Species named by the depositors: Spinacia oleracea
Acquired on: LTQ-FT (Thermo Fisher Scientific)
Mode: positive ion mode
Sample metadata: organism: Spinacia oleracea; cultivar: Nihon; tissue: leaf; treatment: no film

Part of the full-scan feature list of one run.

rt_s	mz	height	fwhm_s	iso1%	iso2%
3258	309.998	2.3e4	37	-	-
3258	873.776	1.3e4	232	-	-
3264	691.078	1.3e4	14	-	-
3264	614.291	1.2e4	8	-	-
3264	552.862	1.1e4	22	-	-
3264	502.605	7.8e3	20	-	-
3266	691.033	1.2e4	12	-	-
3266	614.254	1.1e4	10	-	-
3266	394.881	7.1e3	10	-	-
3272	979.613	9.1e3	31	61	-
3272	789.767	7.7e3	17	-	-
3272	1106.674	7.5e3	100	-	-
3276	308.001	2.4e4	16	-	-
3276	993.630	1.1e4	29	-	-
3276	1284.594	8.2e3	35	73	-
3278	236.184	1.9e4	39	8	-
3280	747.506	1.6e4	27	52	11
3280	1258.672	8.4e3	29	-	-
3282	931.542	1.7e4	37	45	-
3282	940.602	1.0e4	35	-	-
3282	909.560	8.2e3	25	46	-
3284	996.630	1.3e4	27	65	-
3284	928.593	9.9e3	35	-	-
3284	1264.695	8.3e3	35	149	-
3284	1010.645	8.3e3	27	-	-
3289	1286.592	7.4e3	33	77	-
3297	282.279	1.0e4	10	-	-
3297	350.117	9.2e3	31	-	-
3303	552.858	2.6e4	9	-	-
3303	1081.224	2.5e4	7	-	-
3303	1105.677	2.1e4	19	-	-
3303	502.599	1.9e4	11	-	-
3303	425.275	1.9e4	14	-	-
3303	1382.084	1.9e4	16	-	-
3303	394.901	1.8e4	11	-	-
3303	460.715	1.7e4	14	-	-
3303	545.946	1.5e4	7	-	-
3303	570.327	1.4e4	9	-	-
3303	541.951	1.4e4	9	-	-
3303	826.412	1.2e4	5	-	-
3303	368.573	1.2e4	14	-	-
3303	381.036	1.1e4	20	-	-
3303	359.735	1.1e4	12	-	-
3303	269.801	1.0e4	10	-	-
3303	539.586	1.0e4	10	-	-
3303	394.905	1.0e4	9	-	-
3303	691.079	9.3e3	14	-	-
3303	382.030	9.1e3	7	-	-
3303	378.030	9.0e3	17	-	-
3303	269.798	9.0e3	10	-	-
3303	215.843	8.8e3	10	-	-
3303	425.283	8.5e3	14	-	-
3303	985.476	8.5e3	7	-	-
3303	552.866	8.2e3	12	-	-
3303	460.721	8.0e3	12	-	-
3303	179.868	7.9e3	10	-	-
3303	834.908	7.9e3	9	-	-
3303	345.539	7.4e3	11	-	-
3304	625.278	2.5e4	10	24	-
3304	405.216	2.5e4	9	-	-
3304	1080.222	2.4e4	8	152	-
3304	405.466	1.9e4	7	-	-
3304	304.645	1.8e4	18	-	-
3304	921.410	1.7e4	14	-	-
3304	1450.817	1.6e4	16	79	41
3304	615.406	1.3e4	12	-	-
3304	270.143	1.3e4	10	-	-
3304	270.305	1.3e4	7	-	-
3304	270.310	1.2e4	7	-	-
3304	425.279	9.8e3	19	-	-
3304	539.603	9.2e3	14	-	-
3304	607.267	9.1e3	34	-	-
3304	215.841	8.5e3	12	-	-
3304	1118.124	8.0e3	10	-	-
3304	460.703	7.1e3	16	-	-
3304	394.890	7.1e3	16	-	-
3304	691.045	7.1e3	14	-	-
3306	534.939	2.5e4	7	65	-
3306	502.593	1.6e4	10	-	-
3306	1114.557	1.4e4	14	172	-
3306	614.270	8.2e3	12	-	-
3308	614.278	2.7e4	16	-	-
3308	691.059	2.6e4	12	-	-
3308	552.850	2.3e4	12	-	-
3308	789.778	2.2e4	12	-	-
3308	265.954	2.1e4	7	-	-
3308	394.897	1.8e4	10	-	-
3308	460.710	1.7e4	14	-	-
3308	425.270	1.7e4	16	-	-
3308	808.411	1.3e4	14	-	-
3308	368.570	1.3e4	14	-	-
3308	579.272	8.7e3	12	-	-
3308	345.535	8.1e3	14	-	-
3309	626.347	1.8e4	12	28	-
3309	267.951	1.6e4	17	-	-
3311	405.708	9.7e3	12	-	-
3311	821.907	7.1e3	16	-	-
3313	614.313	7.4e3	17	-	-
3317	821.908	9.7e3	29	-	-
3321	614.288	7.3e3	20	-	-
3335	270.313	1.1e4	8	-	-
3335	405.216	7.0e3	8	-	-
3353	270.145	7.3e3	11	-	-
3373	818.415	1.4e4	13	43	-
3373	614.263	1.2e4	9	-	-
3373	691.044	1.1e4	25	-	-
3373	552.838	9.8e3	16	-	-
3373	789.762	9.1e3	25	-	-
3373	614.274	8.2e3	18	-	-
3373	270.143	7.1e3	9	-	-
3373	680.350	7.1e3	9	-	-
3373	1382.054	7.1e3	18	-	-
3373	552.846	7.0e3	9	-	-
3396	691.054	8.6e3	9	-	-
